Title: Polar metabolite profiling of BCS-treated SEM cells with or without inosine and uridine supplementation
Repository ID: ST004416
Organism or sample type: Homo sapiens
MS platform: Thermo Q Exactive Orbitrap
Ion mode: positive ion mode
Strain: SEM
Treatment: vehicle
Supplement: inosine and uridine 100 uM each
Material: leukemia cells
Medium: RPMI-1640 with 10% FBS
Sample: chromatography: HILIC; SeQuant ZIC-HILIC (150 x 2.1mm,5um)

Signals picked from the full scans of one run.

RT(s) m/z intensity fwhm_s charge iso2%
16 253.104 2.7e6 23 1 5
20 269.099 1.6e7 21 1 5
48 171.149 1.6e6 28 - -
67 171.149 1.7e6 7 - -
74 171.149 1.5e6 6 - -
92 171.149 1.6e6 194 - -
110 628.536 9.2e5 23 - -
111 764.493 2.2e6 24 - -
111 544.357 1.9e6 22 - -
111 755.493 1.8e6 22 1 -
111 674.285 1.1e6 15 - -
111 559.701 1.0e6 20 - -
111 811.050 9.3e5 13 - -
112 588.383 2.2e6 18 3 -
112 603.059 1.7e6 20 3 -
112 617.733 1.3e6 20 3 -
112 632.411 1.1e6 24 3 -
112 667.441 1.1e6 24 - -
113 784.583 7.2e6 30 1 -
113 741.478 6.6e6 24 2 -
113 391.284 5.8e6 31 1 -
113 834.601 3.9e6 30 - -
113 836.613 3.2e6 30 1 -
113 653.426 3.2e6 21 1 -
113 904.588 2.6e6 29 - -
113 735.460 1.4e6 23 - -
113 749.474 1.3e6 17 2 -
113 691.433 1.2e6 25 2 -
113 727.462 1.2e6 22 - -
113 821.533 1.2e6 21 2 -
113 854.571 1.0e6 22 1 -
113 669.923 1.0e6 23 - -
113 836.544 9.5e5 25 - -
114 786.599 3.1e7 36 - -
114 758.567 1.3e7 30 - -
114 808.583 9.7e6 30 1 -
114 807.517 3.9e6 25 2 -
114 806.569 3.1e6 29 1 -
114 794.603 2.9e6 30 - -
114 730.537 2.7e6 28 - -
114 851.542 2.5e6 21 2 -
114 87.399 1.6e6 29 - -
114 704.524 1.3e6 31 - -
114 788.541 1.2e6 23 1 -
114 895.569 1.2e6 20 2 -
114 887.565 1.1e6 25 1 -
114 962.622 9.5e5 25 - -
114 792.591 9.2e5 29 - -
115 810.599 1.3e7 30 - -
115 782.567 7.4e6 29 1 -
115 719.465 6.0e6 24 2 -
115 785.504 5.3e6 21 2 -
115 675.438 4.8e6 26 2 -
115 829.530 3.3e6 25 2 -
115 772.582 2.3e6 32 - -
115 573.707 2.2e6 24 3 -
115 707.540 1.7e6 29 - -
115 918.597 1.5e6 25 1 -
115 755.994 1.5e6 23 - -
115 777.506 1.4e6 24 2 -
115 756.551 1.4e6 31 - -
115 757.472 1.4e6 21 2 -
115 780.549 1.1e6 29 - -
115 770.563 1.0e6 38 - -
115 771.488 1.0e6 18 2 -
115 647.411 1.0e6 23 2 -
115 556.369 9.8e5 21 2 -
115 764.995 9.7e5 25 - -
115 746.526 9.4e5 24 - -
115 625.394 9.4e5 22 2 -
117 732.553 1.9e7 33 1 -
117 763.490 5.9e6 24 2 -
117 697.452 5.2e6 28 2 -
117 832.586 3.2e6 31 1 -
117 559.032 2.2e6 22 3 -
117 768.588 2.1e6 32 - -
117 627.533 2.0e6 28 - -
117 873.555 1.8e6 23 2 -
117 544.692 1.6e6 24 - -
117 490.330 1.5e6 24 2 -
117 631.914 1.5e6 24 - -
117 799.519 1.4e6 26 2 -
117 713.446 1.4e6 19 2 -
117 711.468 1.3e6 24 2 -
117 733.982 1.1e6 23 2 -
117 705.449 1.1e6 25 1 -
117 669.421 1.1e6 23 - -
117 801.498 9.7e5 25 2 -
117 81.394 9.1e5 29 - -
118 760.583 4.9e7 34 - -
118 787.602 1.6e7 36 - -
118 759.571 6.0e6 32 - -
118 790.558 4.8e6 24 1 22
118 84.508 2.4e6 33 - -
118 653.928 2.4e6 25 - -
118 184.073 2.3e6 29 - -
118 835.603 2.0e6 30 - -
118 609.400 1.6e6 16 - -
118 352.160 1.4e6 22 - -
118 905.592 1.3e6 28 1 26
